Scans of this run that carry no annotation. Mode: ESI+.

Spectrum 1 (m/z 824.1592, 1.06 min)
# DOMINANT, above 50% of base peak
622.030
# MAJOR, 15-50%
203.139
# MINOR, 4-15%
132.101, 157.136, 204.140, 623.030
# TRACE, below 4%
133.104, 185.130, 310.132, 540.003, 558.012, 622.972, 624.027, 655.367

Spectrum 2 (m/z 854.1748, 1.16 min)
# DOMINANT, above 50% of base peak
233.148
# MAJOR, 15-50%
187.144, 234.152
# MINOR, 4-15%
132.097, 133.107, 215.135, 230.156, 621.995, 622.032

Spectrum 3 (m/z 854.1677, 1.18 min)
# DOMINANT, above 50% of base peak
233.149
# MAJOR, 15-50%
187.146, 234.156, 622.047
# MINOR, 4-15%
97.013, 132.105, 136.062, 215.145, 542.157, 785.417

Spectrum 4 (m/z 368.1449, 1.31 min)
# DOMINANT, above 50% of base peak
120.080
# MAJOR, 15-50%
136.078
# MINOR, 4-15%
103.053, 112.044, 115.059, 121.082, 140.076, 146.100, 180.063, 194.082, 216.075, 218.096, 258.110
# TRACE, below 4%
104.057

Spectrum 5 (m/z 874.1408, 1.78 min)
# DOMINANT, above 50% of base peak
253.118
# MAJOR, 15-50%
166.089, 622.032, 623.036
# MINOR, 4-15%
120.085, 207.103, 235.109, 236.080, 252.983, 254.110, 255.117, 256.112, 305.089

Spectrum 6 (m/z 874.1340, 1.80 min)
# DOMINANT, above 50% of base peak
166.086, 253.117, 622.032
# MAJOR, 15-50%
207.116, 254.119
# MINOR, 4-15%
120.087, 152.057, 167.092, 200.911, 235.105, 511.028, 623.024, 808.204

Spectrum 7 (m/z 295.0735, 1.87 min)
# DOMINANT, above 50% of base peak
152.057
# MAJOR, 15-50%
112.048
# MINOR, 4-15%
97.026, 98.036, 110.073, 113.052, 128.035, 135.031, 153.044, 169.095

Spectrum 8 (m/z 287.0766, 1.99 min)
# DOMINANT, above 50% of base peak
136.062
# MAJOR, 15-50%
112.049
# MINOR, 4-15%
95.022, 110.036, 113.053, 117.102, 119.031, 121.104, 129.966, 137.065, 141.107, 144.098, 195.088

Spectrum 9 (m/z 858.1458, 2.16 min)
# DOMINANT, above 50% of base peak
237.121, 622.029
# MAJOR, 15-50%
166.083, 623.035
# MINOR, 4-15%
118.085, 120.084, 164.062, 164.083, 191.106, 192.125, 238.132, 416.219, 624.026

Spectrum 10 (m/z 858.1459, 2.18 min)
# DOMINANT, above 50% of base peak
622.029
# MAJOR, 15-50%
166.087, 237.123, 623.030
# MINOR, 4-15%
152.053, 167.064, 167.087, 191.119, 238.132, 239.095, 621.945, 624.028, 762.299
# TRACE, below 4%
622.973

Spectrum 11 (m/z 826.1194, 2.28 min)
# DOMINANT, above 50% of base peak
188.070, 622.029
# MAJOR, 15-50%
205.096
# MINOR, 4-15%
189.074, 623.033
# TRACE, below 4%
146.058, 152.058, 159.082, 190.081, 206.099, 351.137, 624.042

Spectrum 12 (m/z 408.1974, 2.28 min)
# DOMINANT, above 50% of base peak
188.069
# MAJOR, 15-50%
144.079, 146.060
# MINOR, 4-15%
110.024, 110.069, 141.099, 157.133, 159.090, 166.085, 170.060, 189.066, 205.100, 212.089, 229.112

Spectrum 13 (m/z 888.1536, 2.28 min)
# DOMINANT, above 50% of base peak
267.133
# MAJOR, 15-50%
166.086, 268.137
# MINOR, 4-15%
167.087, 205.095, 221.128, 249.121, 622.030
# TRACE, below 4%
203.118, 221.104, 269.146, 477.219, 623.026, 699.145

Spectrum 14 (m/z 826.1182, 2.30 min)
# DOMINANT, above 50% of base peak
188.070, 622.030
# MAJOR, 15-50%
205.097
# MINOR, 4-15%
189.073, 623.032
# TRACE, below 4%
146.062, 159.086, 190.074, 206.100, 621.911, 624.036

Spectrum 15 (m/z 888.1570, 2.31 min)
# DOMINANT, above 50% of base peak
267.134
# MAJOR, 15-50%
166.085, 249.123, 622.022
# MINOR, 4-15%
167.095, 188.069, 205.102, 221.125, 268.136, 621.977
# TRACE, below 4%
152.055, 185.092, 269.133, 623.027

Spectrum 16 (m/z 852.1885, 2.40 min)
# DOMINANT, above 50% of base peak
231.170
# MAJOR, 15-50%
622.033
# MINOR, 4-15%
116.073, 132.102, 229.152, 232.171, 623.037
# TRACE, below 4%
145.046, 159.059, 185.161, 261.129, 621.968, 702.119, 702.704

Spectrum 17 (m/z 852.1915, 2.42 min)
# DOMINANT, above 50% of base peak
231.169
# MAJOR, 15-50%
229.154, 622.032
# MINOR, 4-15%
116.072, 185.164, 232.172, 623.038
# TRACE, below 4%
132.100, 229.111, 230.114, 230.158, 252.071, 621.930, 850.332

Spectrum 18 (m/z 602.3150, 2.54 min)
# DOMINANT, above 50% of base peak
169.099, 288.155
# MAJOR, 15-50%
185.092, 228.134, 270.145, 315.167, 375.183
# MINOR, 4-15%
141.101, 157.095, 173.086, 187.107, 256.131, 297.144, 357.173

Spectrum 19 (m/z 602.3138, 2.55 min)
# DOMINANT, above 50% of base peak
288.156
# MAJOR, 15-50%
141.102, 169.100, 185.095, 191.101, 228.132, 244.126, 256.131, 270.145, 289.159, 315.166, 602.316
# MINOR, 4-15%
271.150, 375.177

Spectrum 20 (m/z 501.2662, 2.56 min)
# DOMINANT, above 50% of base peak
187.107
# MAJOR, 15-50%
228.133
# MINOR, 4-15%
86.097, 110.070, 136.064, 141.104, 183.110, 188.110, 211.106, 270.143, 274.138, 280.128, 286.170, 315.164

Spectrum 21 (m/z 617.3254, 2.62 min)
# DOMINANT, above 50% of base peak
86.097, 115.089, 143.082, 202.085, 212.097, 228.136, 255.109, 273.124, 439.235, 540.009, 617.317
# MAJOR, 15-50%
174.088, 228.102, 558.021

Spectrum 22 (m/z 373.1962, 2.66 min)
# DOMINANT, above 50% of base peak
279.136
# MINOR, 4-15%
102.059, 110.072, 116.068, 120.075, 129.100, 130.049, 136.075, 147.111, 169.096, 176.080, 183.111, 195.115, 211.030

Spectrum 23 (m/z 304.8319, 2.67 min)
# DOMINANT, above 50% of base peak
110.072
# MAJOR, 15-50%
84.078, 166.064, 175.121, 237.137
# MINOR, 4-15%
102.056, 111.070, 147.110, 155.084, 159.073, 173.127, 209.139, 220.108, 258.143

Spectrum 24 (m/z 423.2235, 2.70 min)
# DOMINANT, above 50% of base peak
120.081, 191.119, 341.153
# MAJOR, 15-50%
121.084, 136.071, 164.106, 166.092, 171.115, 182.087, 230.139, 255.148, 343.208, 371.162, 389.175

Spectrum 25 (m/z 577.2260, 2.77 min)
# DOMINANT, above 50% of base peak
185.127, 254.148, 272.157
# MAJOR, 15-50%
157.133, 159.112, 187.107, 189.085, 207.096, 274.138, 325.223
# MINOR, 4-15%
86.097, 273.162, 343.233, 353.214

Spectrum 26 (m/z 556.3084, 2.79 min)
# DOMINANT, above 50% of base peak
187.106
# MAJOR, 15-50%
129.102, 188.107, 212.104, 228.137, 256.166, 267.099, 309.183
# MINOR, 4-15%
157.129, 197.084, 225.089, 258.148, 301.153, 370.204

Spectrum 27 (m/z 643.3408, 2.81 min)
# DOMINANT, above 50% of base peak
187.108
# MAJOR, 15-50%
86.096, 143.083, 185.093, 188.109, 202.081, 228.133, 256.129, 256.167, 274.140, 315.166, 439.232, 457.242
# MINOR, 4-15%
626.320

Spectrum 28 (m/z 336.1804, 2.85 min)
# DOMINANT, above 50% of base peak
120.080, 156.077, 176.108
# MAJOR, 15-50%
110.070, 141.101, 169.097, 255.144
# MINOR, 4-15%
121.082, 129.102, 157.079, 159.096, 186.093, 221.127, 326.174

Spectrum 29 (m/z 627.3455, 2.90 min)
# DOMINANT, above 50% of base peak
258.145
# MAJOR, 15-50%
169.097, 228.136, 256.162, 372.186
# MINOR, 4-15%
143.082, 170.096, 200.142, 211.146, 212.100, 240.130, 299.165, 370.213, 624.029

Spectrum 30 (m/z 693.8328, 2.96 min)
# DOMINANT, above 50% of base peak
156.075, 433.196, 693.835
# MAJOR, 15-50%
110.071, 255.145, 278.123, 296.135, 405.205, 434.190
# MINOR, 4-15%
275.131, 348.062, 406.211, 423.235, 671.370

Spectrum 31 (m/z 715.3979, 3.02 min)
# DOMINANT, above 50% of base peak
288.158
# MAJOR, 15-50%
185.092, 242.150, 270.148, 289.159, 375.187, 410.240, 428.255, 715.397
# MINOR, 4-15%
185.127, 256.134, 311.171, 313.219, 376.190

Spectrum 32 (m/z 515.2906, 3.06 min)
# DOMINANT, above 50% of base peak
171.148, 199.144
# MAJOR, 15-50%
120.078, 129.101, 136.074, 148.061, 172.155, 247.126, 260.156, 279.157, 361.197, 389.197, 416.723, 443.252

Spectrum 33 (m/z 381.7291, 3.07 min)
# DOMINANT, above 50% of base peak
110.071, 253.164, 270.191
# MAJOR, 15-50%
120.080, 129.101, 215.138, 267.109, 341.264, 369.266
# MINOR, 4-15%
211.143, 221.101, 254.166, 350.148, 378.143

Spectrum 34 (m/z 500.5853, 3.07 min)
# DOMINANT, above 50% of base peak
110.072, 156.076
# MAJOR, 15-50%
120.081, 157.132, 169.097, 185.129, 225.103, 255.142, 296.140, 362.157, 405.203, 423.239
# MINOR, 4-15%
86.094, 268.163

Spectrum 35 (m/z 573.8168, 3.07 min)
# DOMINANT, above 50% of base peak
215.139
# MAJOR, 15-50%
110.071, 129.103, 203.102, 216.140, 249.122
# MINOR, 4-15%
147.081, 169.133, 181.097, 197.131, 217.133, 243.135, 244.121, 573.814

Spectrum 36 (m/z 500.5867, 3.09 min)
# DOMINANT, above 50% of base peak
242.150, 260.161
# MAJOR, 15-50%
156.077, 240.098, 243.134, 255.146, 370.210
# MINOR, 4-15%
86.096, 110.072, 129.103, 185.126, 197.129, 296.134, 371.193

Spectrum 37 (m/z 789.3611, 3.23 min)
# DOMINANT, above 50% of base peak
245.077, 315.128, 344.147
# MAJOR, 15-50%
203.137, 217.081, 244.096, 258.106, 343.163, 401.164, 458.191, 545.292, 587.223, 658.271, 789.358

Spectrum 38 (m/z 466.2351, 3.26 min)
# DOMINANT, above 50% of base peak
110.071, 156.077
# MAJOR, 15-50%
120.082, 169.096, 255.142, 423.234
# MINOR, 4-15%
129.102, 141.103, 157.080, 187.145, 235.116, 268.164, 284.123, 326.182

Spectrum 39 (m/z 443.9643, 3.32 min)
# DOMINANT, above 50% of base peak
110.071
# MAJOR, 15-50%
120.081, 134.045, 169.098, 209.103, 235.112, 278.122, 284.124, 296.135, 405.200, 433.197
# MINOR, 4-15%
86.098, 247.129, 260.112

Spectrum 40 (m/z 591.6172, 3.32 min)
# DOMINANT, above 50% of base peak
110.069, 120.081, 296.135, 405.216, 433.194, 542.257
# MAJOR, 15-50%
134.043, 201.123, 247.125, 358.663, 405.718, 418.198, 476.263, 563.309

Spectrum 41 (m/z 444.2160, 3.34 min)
# DOMINANT, above 50% of base peak
110.072
# MAJOR, 15-50%
86.096, 120.082, 129.103, 134.043, 136.077, 169.096, 183.150, 209.103, 275.124, 278.127, 296.134, 405.213, 433.196

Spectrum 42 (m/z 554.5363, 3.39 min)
# DOMINANT, above 50% of base peak
110.071, 129.101, 173.126, 187.143, 201.121, 273.179, 309.175
# MAJOR, 15-50%
120.081, 147.111, 231.170, 279.168, 284.122, 533.288, 546.275

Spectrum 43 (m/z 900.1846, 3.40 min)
# DOMINANT, above 50% of base peak
279.167
# MAJOR, 15-50%
280.169
# MINOR, 4-15%
622.024
# TRACE, below 4%
86.095, 120.080, 204.080, 233.160, 258.144, 281.177, 565.147, 623.024, 671.325, 897.449, 898.401

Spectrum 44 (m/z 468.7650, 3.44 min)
# DOMINANT, above 50% of base peak
110.070, 132.100, 133.060, 156.077, 377.151, 394.181
# MAJOR, 15-50%
86.096, 120.079, 129.099, 131.082, 159.076, 203.135, 251.143, 376.168

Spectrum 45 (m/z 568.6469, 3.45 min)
# DOMINANT, above 50% of base peak
147.075, 185.166, 218.113
# MAJOR, 15-50%
86.095, 129.099, 130.043, 169.095, 201.088, 213.162, 214.158, 386.188
# MINOR, 4-15%
148.089, 228.131, 240.130

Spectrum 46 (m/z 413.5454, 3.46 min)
# DOMINANT, above 50% of base peak
120.078, 253.125
# MAJOR, 15-50%
103.055, 110.070, 129.098, 156.074, 171.111, 181.096, 181.133, 183.148, 185.124, 211.134, 235.118, 265.118

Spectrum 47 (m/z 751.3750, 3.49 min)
# DOMINANT, above 50% of base peak
435.220, 749.381
# MAJOR, 15-50%
187.104, 350.172, 358.193, 381.250, 415.216, 502.252, 529.212, 584.298, 594.349, 603.296, 748.424, 751.365

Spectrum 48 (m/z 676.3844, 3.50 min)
# DOMINANT, above 50% of base peak
129.102
# MAJOR, 15-50%
84.083, 110.074, 120.083, 136.078, 157.102, 183.150, 187.109, 213.087, 215.138, 226.116, 231.172, 240.134, 244.129

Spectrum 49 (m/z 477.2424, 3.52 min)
# DOMINANT, above 50% of base peak
120.081, 129.101
# MAJOR, 15-50%
86.096, 110.071, 136.077, 209.098, 215.140, 226.151, 235.146, 242.146, 287.098
# MINOR, 4-15%
156.081, 187.109, 229.118

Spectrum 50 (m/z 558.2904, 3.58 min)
# DOMINANT, above 50% of base peak
217.082, 245.078
# MINOR, 4-15%
110.071, 129.104, 136.073, 185.167, 201.120, 215.137, 218.089, 235.110, 246.077, 328.215, 345.225, 529.348

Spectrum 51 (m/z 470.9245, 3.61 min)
# DOMINANT, above 50% of base peak
132.101, 237.136
# MAJOR, 15-50%
86.095, 110.070, 120.080, 129.101, 143.117, 166.059, 183.152, 185.161, 189.123, 209.135, 229.151, 242.148

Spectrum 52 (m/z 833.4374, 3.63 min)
# DOMINANT, above 50% of base peak
211.142, 307.128, 399.257
# MAJOR, 15-50%
101.070, 129.101, 136.075, 183.147, 185.162, 213.162, 226.118, 279.129, 339.199, 400.260, 435.184

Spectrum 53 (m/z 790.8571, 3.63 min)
# DOMINANT, above 50% of base peak
539.248
# MAJOR, 15-50%
147.073, 215.135, 300.194, 362.206
# MINOR, 4-15%
183.148, 187.141, 211.147, 257.129, 353.223, 540.244, 613.318, 788.438, 790.863

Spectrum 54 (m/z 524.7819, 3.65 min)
# DOMINANT, above 50% of base peak
136.075, 171.149, 199.144
# MAJOR, 15-50%
344.183, 404.223, 425.713
# MINOR, 4-15%
172.152, 175.119, 200.146, 233.127, 256.143, 284.138, 344.683, 362.206

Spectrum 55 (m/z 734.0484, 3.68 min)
# DOMINANT, above 50% of base peak
185.162, 505.240, 506.243
# MAJOR, 15-50%
213.157, 731.408, 732.415
# MINOR, 4-15%
110.073, 187.145, 261.117, 300.190, 314.209, 359.167, 507.241, 542.249

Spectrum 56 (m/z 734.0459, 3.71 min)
# DOMINANT, above 50% of base peak
505.240
# MAJOR, 15-50%
185.163, 213.160, 261.114, 359.175, 506.245, 731.396, 732.418
# MINOR, 4-15%
86.098, 120.080, 147.078, 186.167, 488.217, 507.245

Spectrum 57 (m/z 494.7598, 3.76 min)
# DOMINANT, above 50% of base peak
156.077
# MAJOR, 15-50%
110.072, 120.082, 128.111, 129.105, 141.102, 169.102, 183.155, 185.167, 187.148, 255.148, 270.143, 326.201, 423.242

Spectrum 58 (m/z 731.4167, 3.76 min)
# DOMINANT, above 50% of base peak
505.248
# MAJOR, 15-50%
377.189, 506.245, 731.422
# MINOR, 4-15%
177.087, 213.128, 215.137, 261.122, 300.190, 359.178, 360.205, 507.251, 585.353, 714.386

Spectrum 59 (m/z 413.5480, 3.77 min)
# DOMINANT, above 50% of base peak
110.071, 120.080, 129.103, 235.120, 303.145
# MAJOR, 15-50%
136.076, 166.062, 171.112, 185.095, 199.110, 207.122, 230.149, 237.124, 400.201

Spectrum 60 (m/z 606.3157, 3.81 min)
# DOMINANT, above 50% of base peak
136.074, 199.143
# MAJOR, 15-50%
171.148, 213.162, 235.139, 241.152, 245.126, 362.203, 377.183, 378.188
# MINOR, 4-15%
263.138, 297.181, 507.241, 508.242

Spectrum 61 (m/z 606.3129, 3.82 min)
# DOMINANT, above 50% of base peak
136.075, 171.148, 199.143
# MAJOR, 15-50%
362.208, 377.183, 425.715, 507.245
# MINOR, 4-15%
200.145, 245.125, 363.204, 378.180, 426.211, 507.751, 567.300

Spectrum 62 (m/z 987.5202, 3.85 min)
# DOMINANT, above 50% of base peak
987.527
# MAJOR, 15-50%
456.281, 505.241
# MINOR, 4-15%
147.078, 148.076, 183.147, 204.078, 246.141, 457.281, 483.301, 506.233, 969.526, 982.223, 985.709

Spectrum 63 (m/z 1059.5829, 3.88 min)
# DOMINANT, above 50% of base peak
1059.582
# MAJOR, 15-50%
339.199, 420.186, 630.328, 640.404, 743.410, 744.406, 928.477
# MINOR, 4-15%
641.403, 743.329, 768.472, 800.439, 802.432, 857.455

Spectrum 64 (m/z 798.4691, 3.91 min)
# DOMINANT, above 50% of base peak
413.273, 798.472
# MAJOR, 15-50%
183.148, 185.128, 211.143, 282.178, 386.200, 412.218, 414.280, 466.231, 483.257, 596.335, 667.373
# MINOR, 4-15%
368.187

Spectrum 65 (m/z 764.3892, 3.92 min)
# DOMINANT, above 50% of base peak
403.196
# MAJOR, 15-50%
199.145, 256.143, 261.120, 284.140, 306.145, 404.201
# MINOR, 4-15%
120.080, 136.075, 285.141, 359.171, 385.191, 505.246, 566.259

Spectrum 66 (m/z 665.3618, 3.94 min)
# DOMINANT, above 50% of base peak
234.108, 478.230
# MAJOR, 15-50%
147.075, 479.235
# MINOR, 4-15%
217.081, 217.132, 235.108, 245.127, 257.122, 332.160, 370.205, 460.215, 498.264, 591.316

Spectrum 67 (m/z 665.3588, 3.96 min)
# DOMINANT, above 50% of base peak
234.107, 478.227
# MAJOR, 15-50%
147.076, 479.230
# MINOR, 4-15%
217.078, 235.110, 242.148, 245.123, 257.122, 332.161, 368.162, 370.208, 591.312, 622.029

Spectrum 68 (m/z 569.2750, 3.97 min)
# DOMINANT, above 50% of base peak
110.070, 120.079, 400.195, 458.304
# MAJOR, 15-50%
129.102, 159.077, 207.115, 230.147, 235.116, 249.089, 285.115, 288.130, 303.142, 459.308

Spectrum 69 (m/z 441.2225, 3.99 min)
# DOMINANT, above 50% of base peak
120.079, 162.090
# MAJOR, 15-50%
105.071, 134.096, 144.079
# MINOR, 4-15%
110.069, 121.082, 129.064, 133.061, 163.092, 198.089, 214.154, 228.099, 242.146

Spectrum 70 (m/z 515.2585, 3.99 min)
# DOMINANT, above 50% of base peak
120.080
# MAJOR, 15-50%
110.070, 129.101, 159.075, 171.112, 207.112, 235.115, 288.132, 303.143, 400.195
# MINOR, 4-15%
131.081, 199.107, 230.148, 401.197

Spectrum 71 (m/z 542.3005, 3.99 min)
# DOMINANT, above 50% of base peak
159.091
# MAJOR, 15-50%
86.096, 120.080, 129.102, 166.084, 170.058, 186.121, 220.108, 232.128, 279.170, 285.194, 417.244, 418.248, 471.268

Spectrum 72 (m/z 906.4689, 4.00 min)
# DOMINANT, above 50% of base peak
262.141, 545.266, 546.274
# MAJOR, 15-50%
226.118, 256.144, 284.140, 385.185, 708.340, 906.469
# MINOR, 4-15%
328.217, 367.173, 386.190, 709.333, 746.375

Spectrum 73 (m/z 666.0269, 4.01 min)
# DOMINANT, above 50% of base peak
237.133, 666.030
# MAJOR, 15-50%
129.102, 166.060, 209.138, 220.107, 238.138, 350.218, 417.245, 518.773, 603.323
# MINOR, 4-15%
133.061, 186.122, 568.302

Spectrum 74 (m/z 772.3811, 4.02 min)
# DOMINANT, above 50% of base peak
772.385
# MAJOR, 15-50%
120.082, 235.116, 288.130, 400.196
# MINOR, 4-15%
121.079, 159.075, 177.087, 257.124, 303.145, 328.224, 377.174, 401.194, 620.308

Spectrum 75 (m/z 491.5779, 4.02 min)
# DOMINANT, above 50% of base peak
207.112
# MAJOR, 15-50%
110.071, 120.082, 129.101, 235.115, 303.146, 400.199
# MINOR, 4-15%
144.083, 162.091, 166.083, 181.100, 199.108, 208.115, 230.152

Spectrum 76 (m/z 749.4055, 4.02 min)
# DOMINANT, above 50% of base peak
187.107
# MINOR, 4-15%
188.104, 229.153, 300.189, 460.215, 478.231, 573.293, 626.319, 722.366, 739.401, 740.408
# TRACE, below 4%
147.075, 213.084, 515.277

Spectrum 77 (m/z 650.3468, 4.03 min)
# DOMINANT, above 50% of base peak
187.071, 316.113
# MAJOR, 15-50%
387.184, 415.184, 458.303, 571.394
# MINOR, 4-15%
102.051, 129.101, 159.079, 201.120, 263.138, 317.114, 642.429, 650.347

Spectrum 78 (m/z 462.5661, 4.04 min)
# DOMINANT, above 50% of base peak
120.080
# MAJOR, 15-50%
110.073, 129.102, 136.076, 166.085, 230.147, 235.118, 303.144, 400.199
# MINOR, 4-15%
115.083, 166.059, 217.132, 237.122, 401.196

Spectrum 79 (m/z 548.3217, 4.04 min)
# DOMINANT, above 50% of base peak
229.154
# MAJOR, 15-50%
129.101, 159.090, 298.178, 316.185, 457.237
# MINOR, 4-15%
132.103, 211.147, 230.157, 237.136, 429.243, 439.237, 440.207, 526.325

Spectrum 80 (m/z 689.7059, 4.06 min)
# DOMINANT, above 50% of base peak
237.134
# MAJOR, 15-50%
129.101, 166.061, 220.107, 350.215, 488.281, 689.710
# MINOR, 4-15%
84.080, 186.123, 204.096, 303.168, 489.285, 518.778, 674.356

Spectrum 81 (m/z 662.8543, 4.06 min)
# DOMINANT, above 50% of base peak
213.159, 312.227
# MAJOR, 15-50%
185.163, 214.161, 235.143
# MINOR, 4-15%
159.091, 237.132, 263.138, 302.149, 313.230, 376.227, 425.713, 447.285, 475.295

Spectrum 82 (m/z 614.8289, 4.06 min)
# DOMINANT, above 50% of base peak
245.076
# MAJOR, 15-50%
129.103, 136.075, 159.092, 217.082, 246.080, 344.148, 350.169, 458.311, 459.300
# MINOR, 4-15%
161.092, 201.124, 217.133, 392.200

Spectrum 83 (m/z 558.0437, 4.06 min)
# DOMINANT, above 50% of base peak
159.091
# MAJOR, 15-50%
86.097, 129.100, 183.116, 186.124, 201.120, 229.158, 237.130, 300.186, 471.264, 488.282
# MINOR, 4-15%
141.100, 143.116, 187.111

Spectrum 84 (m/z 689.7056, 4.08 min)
# DOMINANT, above 50% of base peak
237.134
# MAJOR, 15-50%
129.103, 166.060, 204.097, 209.138, 220.106, 238.138, 350.215, 351.221, 483.255, 488.281, 674.364
# MINOR, 4-15%
568.308, 675.364

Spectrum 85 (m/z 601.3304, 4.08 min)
# DOMINANT, above 50% of base peak
350.170
# MAJOR, 15-50%
129.100, 211.146, 217.129, 245.125, 351.173
# MINOR, 4-15%
207.113, 242.153, 246.127, 257.118, 332.157, 367.163, 377.179, 481.229

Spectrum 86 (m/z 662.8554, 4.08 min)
# DOMINANT, above 50% of base peak
213.159, 591.312
# MAJOR, 15-50%
129.101, 148.061, 185.166, 205.082, 237.136, 242.151, 245.130, 260.157, 262.100, 312.226, 347.193, 592.319

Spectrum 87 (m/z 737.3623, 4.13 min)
# DOMINANT, above 50% of base peak
199.143
# MAJOR, 15-50%
136.074, 171.149, 317.191, 362.208, 556.765
# MINOR, 4-15%
120.081, 197.126, 200.143, 256.145, 362.158, 363.207, 557.267, 737.363

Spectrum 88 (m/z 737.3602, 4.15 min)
# DOMINANT, above 50% of base peak
171.147, 199.141
# MAJOR, 15-50%
136.072, 317.182, 362.204, 363.211, 556.762
# MINOR, 4-15%
200.143, 281.108, 284.146, 318.180, 392.213, 557.260, 638.288

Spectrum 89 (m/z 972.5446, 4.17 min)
# DOMINANT, above 50% of base peak
490.261
# MAJOR, 15-50%
370.203, 483.290, 491.261, 972.548
# MINOR, 4-15%
246.141, 257.121, 344.193, 352.193, 353.180, 354.182, 465.275, 466.273, 826.468

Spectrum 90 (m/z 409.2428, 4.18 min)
# DOMINANT, above 50% of base peak
177.054
# MAJOR, 15-50%
145.027, 147.044, 235.144
# MINOR, 4-15%
120.081, 130.051, 147.077, 178.057, 199.177, 217.136, 218.117, 227.174, 245.129, 314.146

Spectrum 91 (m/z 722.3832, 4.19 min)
# DOMINANT, above 50% of base peak
618.327
# MAJOR, 15-50%
359.173, 374.202, 601.300, 619.323, 713.361
# MINOR, 4-15%
216.098, 243.110, 243.133, 260.161, 344.157, 487.232, 602.305, 714.364

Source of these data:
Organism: Mus musculus
Acquired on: maXis
Background: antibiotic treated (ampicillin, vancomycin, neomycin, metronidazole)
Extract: methanol-water (7:3)
Method: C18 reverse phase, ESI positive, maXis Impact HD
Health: healthy
Treatment: vehicle gavage
Material: stomach
Study: Antibiotic Mice All Tissue
Accession: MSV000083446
